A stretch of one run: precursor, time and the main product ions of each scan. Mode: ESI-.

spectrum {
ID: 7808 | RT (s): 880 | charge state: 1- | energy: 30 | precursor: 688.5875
m/z: 201.0389, y: 26 / m/z: 214.8721, y: 100 / m/z: 311.7768, y: 31 / m/z: 317.0370, y: 27 / m/z: 327.6819, y: 24 / m/z: 447.3246, y: 25
m/z: 454.1512, y: 25 / m/z: 587.3600, y: 31
}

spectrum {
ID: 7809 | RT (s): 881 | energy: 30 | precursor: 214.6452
m/z: 59.0753, y: 83 / m/z: 63.0258, y: 72 / m/z: 127.0303, y: 94 / m/z: 147.9711, y: 88 / m/z: 195.9320, y: 100
}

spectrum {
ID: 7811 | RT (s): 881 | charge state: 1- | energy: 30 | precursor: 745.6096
m/z: 149.8643, y: 8 / m/z: 281.2486, y: 100 / m/z: 282.2517, y: 66 / m/z: 283.2646, y: 29 / m/z: 284.2675, y: 23 / m/z: 302.8244, y: 23
m/z: 355.7625, y: 8 / m/z: 438.5173, y: 8 / m/z: 498.2408, y: 8 / m/z: 701.8943, y: 8
}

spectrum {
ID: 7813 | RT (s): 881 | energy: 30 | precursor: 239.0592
m/z: 136.1644, y: 14 / m/z: 154.8602, y: 13 / m/z: 195.1382, y: 28 / m/z: 223.0279, y: 100
}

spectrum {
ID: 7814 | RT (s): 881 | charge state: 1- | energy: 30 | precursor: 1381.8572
m/z: 155.8347, y: 19 / m/z: 155.9965, y: 21 / m/z: 172.8327, y: 18 / m/z: 183.8220, y: 19 / m/z: 302.8293, y: 100 / m/z: 302.8524, y: 20
m/z: 525.0055, y: 20 / m/z: 580.9052, y: 18 / m/z: 712.8368, y: 34 / m/z: 712.9208, y: 18
}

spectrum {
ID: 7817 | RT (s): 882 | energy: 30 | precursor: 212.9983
m/z: 56.9138, y: 3 / m/z: 62.0187, y: 3 / m/z: 64.8983, y: 3 / m/z: 82.9993, y: 3 / m/z: 83.0927, y: 3 / m/z: 113.9352, y: 3
m/z: 118.9232, y: 3 / m/z: 131.8386, y: 3 / m/z: 161.1571, y: 3 / m/z: 168.9886, y: 100
}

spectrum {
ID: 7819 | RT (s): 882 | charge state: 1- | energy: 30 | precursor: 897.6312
m/z: 91.9939, y: 27 / m/z: 112.9846, y: 35 / m/z: 175.7912, y: 24 / m/z: 255.3011, y: 26 / m/z: 295.3211, y: 29 / m/z: 302.8069, y: 28
m/z: 302.8331, y: 100
}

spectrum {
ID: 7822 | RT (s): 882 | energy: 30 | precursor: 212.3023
m/z: 64.0186, y: 4 / m/z: 83.9004, y: 4 / m/z: 168.9886, y: 100 / m/z: 181.1403, y: 4
}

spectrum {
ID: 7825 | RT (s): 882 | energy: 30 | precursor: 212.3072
m/z: 64.0700, y: 5 / m/z: 113.9408, y: 6 / m/z: 134.8842, y: 5 / m/z: 168.9885, y: 100 / m/z: 174.9039, y: 6
}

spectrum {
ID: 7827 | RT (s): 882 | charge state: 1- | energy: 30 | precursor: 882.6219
m/z: 61.9961, y: 25 / m/z: 73.8291, y: 24 / m/z: 78.7877, y: 28 / m/z: 91.2956, y: 25 / m/z: 109.5163, y: 27 / m/z: 129.4794, y: 28
m/z: 147.8003, y: 26 / m/z: 203.3960, y: 25 / m/z: 214.6548, y: 48 / m/z: 302.8281, y: 100
}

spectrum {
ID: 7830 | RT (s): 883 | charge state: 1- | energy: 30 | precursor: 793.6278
m/z: 112.9845, y: 76 / m/z: 285.8967, y: 41 / m/z: 302.8238, y: 100 / m/z: 324.2546, y: 37 / m/z: 368.1340, y: 39 / m/z: 710.9525, y: 43
}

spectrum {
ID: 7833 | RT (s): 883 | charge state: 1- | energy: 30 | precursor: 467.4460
m/z: 211.1228, y: 17 / m/z: 211.1644, y: 100 / m/z: 211.1791, y: 25 / m/z: 302.8346, y: 18 / m/z: 435.3413, y: 15
}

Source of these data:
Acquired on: Thermo Q Exactive HF-X Orbitrap
Preparation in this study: Cells treated 24 h, MTBE/methanol lipid extraction with SPLASH LIPIDOMIX internal standard; reversed phase C30 LC, Q Exactive HF-X, polarity switching, MS 200-1400 m/z.
Run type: pooled QC
Method: data-dependent MS2, negative mode
Run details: material: Hep3B Cells; chromatography: Reversed phase; Thermo Accucore C30 (150 x 2.1mm,2.6um)
Project: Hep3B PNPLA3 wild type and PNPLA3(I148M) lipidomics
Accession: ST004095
